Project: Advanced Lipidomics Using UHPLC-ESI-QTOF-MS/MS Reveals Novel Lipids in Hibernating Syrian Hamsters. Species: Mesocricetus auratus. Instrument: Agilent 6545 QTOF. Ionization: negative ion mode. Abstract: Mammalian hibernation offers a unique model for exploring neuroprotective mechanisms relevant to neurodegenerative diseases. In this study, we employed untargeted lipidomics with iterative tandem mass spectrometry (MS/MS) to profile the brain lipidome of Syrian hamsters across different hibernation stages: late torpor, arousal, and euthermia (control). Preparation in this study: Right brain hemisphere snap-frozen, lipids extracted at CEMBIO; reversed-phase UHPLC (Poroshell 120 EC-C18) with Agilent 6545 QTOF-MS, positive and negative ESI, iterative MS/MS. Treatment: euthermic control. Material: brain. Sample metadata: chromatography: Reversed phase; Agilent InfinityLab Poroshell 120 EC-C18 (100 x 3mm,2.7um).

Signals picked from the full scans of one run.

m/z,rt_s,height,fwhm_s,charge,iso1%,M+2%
987.587,685,8.0e2,11,-,-,-
303.231,685,7.9e2,10,-,-,-
429.014,685,7.8e2,11,-,-,-
127.075,685,7.8e2,15,-,-,-
116.972,685,7.4e2,9,-,-,-
910.624,685,2.5e3,4,1,53,-
879.636,685,8.2e2,4,-,-,-
102.964,685,8.0e2,6,-,-,-
176.949,685,7.3e2,10,-,-,-
938.653,686,3.3e3,6,1,52,23
715.572,686,8.3e2,4,-,-,-
888.653,686,1.3e3,5,1,46,-
467.409,686,1.3e3,9,-,-,-
885.641,687,6.3e3,5,1,61,22
519.278,687,2.0e3,27,-,-,-
1046.672,687,1.5e3,4,1,53,-
383.173,687,8.2e2,9,-,-,-
897.643,687,5.4e3,7,-,-,-
964.669,687,4.4e3,4,1,56,23
978.643,687,2.9e3,8,1,53,-
936.639,687,2.9e3,4,1,56,-
803.581,687,1.4e3,5,1,51,-
199.169,687,1.2e3,27,-,-,-
515.446,687,1.1e3,5,-,-,-
724.580,687,1.0e3,16,-,-,-
1068.647,687,9.9e2,3,-,-,-
884.577,687,8.6e2,5,-,-,-
656.581,688,1.8e3,5,1,50,-
677.491,688,1.6e3,5,-,-,-
854.650,688,1.5e3,4,1,54,-
918.625,688,8.5e2,2,-,-,-
914.602,688,1.7e3,5,1,67,-
850.557,688,1.6e3,5,1,64,-
661.522,688,1.5e3,6,1,55,43
393.317,688,1.2e3,41,-,-,-
405.285,688,1.1e3,27,-,-,-
840.571,688,8.6e2,14,-,-,-
800.622,688,7.8e2,6,1,76,-
931.630,689,2.4e3,3,-,-,-
886.577,689,1.5e3,6,1,70,-
773.582,689,1.4e3,5,1,59,-
418.324,689,8.1e2,12,-,-,-
784.517,689,7.5e2,6,-,-,-
837.546,689,7.4e2,5,-,-,-
817.579,689,5.5e3,14,-,-,-
922.658,689,2.3e3,5,1,61,-
824.581,689,1.6e3,12,1,45,-
950.606,689,1.3e3,9,-,-,-
932.647,690,5.1e3,4,1,53,23
1093.633,690,4.4e3,9,1,33,-
866.651,690,1.8e3,5,1,54,-
1070.639,690,1.5e3,4,1,58,-
525.466,690,1.2e3,5,-,-,-
1026.605,690,1.1e3,8,1,60,-
1004.660,690,9.1e2,3,-,-,-
955.621,690,8.4e2,5,-,-,-
214.058,690,8.0e2,10,-,-,-
1550.195,690,8.0e2,2,1,82,-
931.619,690,2.4e3,10,-,-,-
1582.178,690,1.6e3,3,1,81,45
829.597,690,1.0e3,4,-,-,-
1694.242,690,9.7e2,2,1,91,-
205.159,690,8.6e2,12,-,-,-
940.621,690,7.9e2,4,-,-,-
626.528,691,6.4e3,5,-,-,-
958.575,691,5.5e3,4,1,48,20
1174.633,691,2.7e3,9,1,68,-
1040.578,691,2.2e3,5,1,52,-
1634.228,691,1.8e3,4,1,101,48
800.542,691,1.3e3,5,1,51,-
879.547,691,1.2e3,4,-,-,-
778.586,691,9.3e2,4,-,-,-
288.029,691,8.0e2,13,-,-,-
651.521,691,4.8e3,5,1,40,-
983.014,691,2.9e3,5,-,-,-
850.601,691,1.8e3,8,-,-,-
783.514,691,1.4e3,9,-,-,-
986.584,691,1.3e3,7,-,-,-
822.580,692,3.8e3,5,-,-,-
944.601,692,1.2e3,8,-,-,-
1122.581,692,9.6e2,4,-,-,-
951.610,692,8.2e2,7,-,-,-
788.556,692,2.1e3,4,1,62,-
738.596,692,1.7e3,14,-,-,-
887.499,692,1.4e3,10,-,-,-
381.245,692,9.5e2,15,-,-,-
110.991,692,8.6e2,17,-,-,-
101.060,692,7.4e2,11,-,-,-
920.559,693,1.4e3,22,1,59,-
905.654,693,1.3e3,9,-,-,-
102.964,693,9.6e2,9,-,-,-
843.595,693,6.4e3,15,-,-,-
818.574,693,5.5e3,3,1,42,-
869.672,693,3.1e3,3,-,-,-
1013.632,693,1.2e3,6,-,-,-
520.281,693,8.8e2,14,-,-,-
1002.563,693,7.8e2,10,-,-,-
676.586,694,4.8e3,4,1,50,13
1036.642,694,3.2e3,5,1,57,26
865.576,694,2.1e3,19,1,64,-
900.577,694,1.0e3,4,-,-,-
157.122,694,8.8e2,32,-,-,-
493.337,694,7.5e2,12,-,-,-
854.632,694,5.0e3,4,1,55,-
936.635,694,3.0e3,4,1,51,-
799.594,694,2.2e3,4,1,57,-
1118.644,694,1.3e3,4,1,72,-
1028.870,694,9.2e2,2,-,-,-
1100.640,694,8.9e2,2,-,-,-
951.678,694,8.8e2,2,-,-,-
1526.196,694,8.6e2,2,-,-,-
412.350,694,7.8e2,9,-,-,-
996.657,695,4.8e3,4,1,56,28
932.612,695,4.7e3,4,1,67,-
269.247,695,4.1e3,401,-,-,-
904.581,695,3.7e3,10,1,68,-
844.595,695,2.8e3,5,1,39,-
1018.638,695,2.7e3,4,1,56,-
857.648,695,2.3e3,4,-,-,-
1056.901,695,2.0e3,3,1,51,-
1050.821,695,1.6e3,4,1,68,-
679.558,695,8.3e2,3,-,-,-
440.381,695,8.2e2,14,-,-,-
419.239,695,7.5e2,3,-,-,-
990.563,695,4.0e3,5,1,50,19
1518.191,695,3.0e3,3,1,117,51
1072.566,695,2.2e3,4,1,48,-
900.691,695,2.0e3,3,1,51,-
470.301,695,2.0e3,17,-,-,-
1064.836,695,1.5e3,3,-,-,-
1078.850,695,1.0e3,3,-,-,-
341.269,695,9.0e2,19,-,-,-
366.269,695,8.5e2,3,-,-,-
147.004,695,8.0e2,3,-,-,-
482.427,695,7.8e2,12,-,-,-
453.284,695,7.7e2,13,-,-,-
912.638,696,4.5e3,4,1,58,-
751.552,696,4.1e3,4,-,-,-
737.592,696,3.5e3,12,-,-,-
958.628,696,2.2e3,4,1,69,-
796.555,696,2.0e3,4,-,-,-
1544.205,696,1.7e3,3,1,86,-
797.559,696,1.7e3,6,-,-,-
802.512,696,1.5e3,5,-,-,-
1044.653,696,1.2e3,3,-,-,-
940.669,696,4.9e3,5,1,58,-
884.663,696,3.2e3,6,1,59,-
880.647,696,2.2e3,13,1,51,-
1054.644,696,2.0e3,3,1,71,-
962.651,696,1.1e3,3,-,-,-
132.922,696,8.7e2,3,-,-,-
412.277,696,7.6e2,15,-,-,-
677.535,697,3.7e3,4,-,-,-
1022.672,697,1.9e3,4,-,-,-
420.302,697,9.7e2,14,-,-,-
1076.835,697,8.6e2,3,-,-,-
899.683,697,8.1e2,3,-,-,-
858.562,697,5.9e3,4,1,56,-
602.527,697,5.3e3,4,1,43,36
566.550,697,4.3e3,4,1,45,-
906.677,697,1.2e3,3,-,-,-
1098.581,697,1.1e3,3,-,-,-
938.601,697,1.1e3,3,1,75,-
485.259,697,9.6e2,22,-,-,-
898.624,698,4.3e3,4,1,51,23
1264.298,698,4.0e3,3,1,125,-
835.566,698,3.4e3,4,-,-,-
940.565,698,2.7e3,3,1,58,-
916.570,698,2.7e3,7,1,69,32
948.671,698,2.6e3,4,1,56,-
1016.578,698,2.6e3,5,1,59,-
1239.277,698,2.2e3,2,1,73,60
403.263,698,1.6e3,18,-,-,-
966.631,698,1.6e3,4,1,61,-
1237.278,698,1.3e3,2,1,122,-
850.822,698,1.2e3,2,-,-,-
1022.567,698,1.1e3,2,-,-,-
942.678,698,1.0e3,7,-,-,-
934.576,698,5.9e3,4,1,55,17
1008.657,698,2.2e3,3,1,60,-
1030.638,698,1.6e3,3,-,-,-
825.611,698,1.4e3,3,-,-,-
998.568,698,1.2e3,9,-,-,-
710.565,698,7.8e2,7,-,-,-
896.660,699,5.5e3,3,1,48,-
551.484,699,3.5e3,5,1,48,-
944.610,699,2.8e3,4,1,63,-
948.631,699,1.7e3,3,-,-,-
279.232,699,1.6e3,51,-,-,-
1088.837,699,1.3e3,2,-,-,-
682.597,699,1.0e3,2,-,-,-
1090.851,699,8.3e2,4,-,-,-
1034.672,699,4.3e3,4,1,71,-
970.629,699,4.2e3,4,1,79,-
1056.654,699,3.1e3,4,1,61,-
487.254,699,2.0e3,14,-,-,-
892.571,699,1.7e3,3,-,-,-
903.620,699,1.7e3,4,1,64,-
119.923,699,1.5e3,13,-,-,-
938.706,699,1.5e3,3,-,-,-
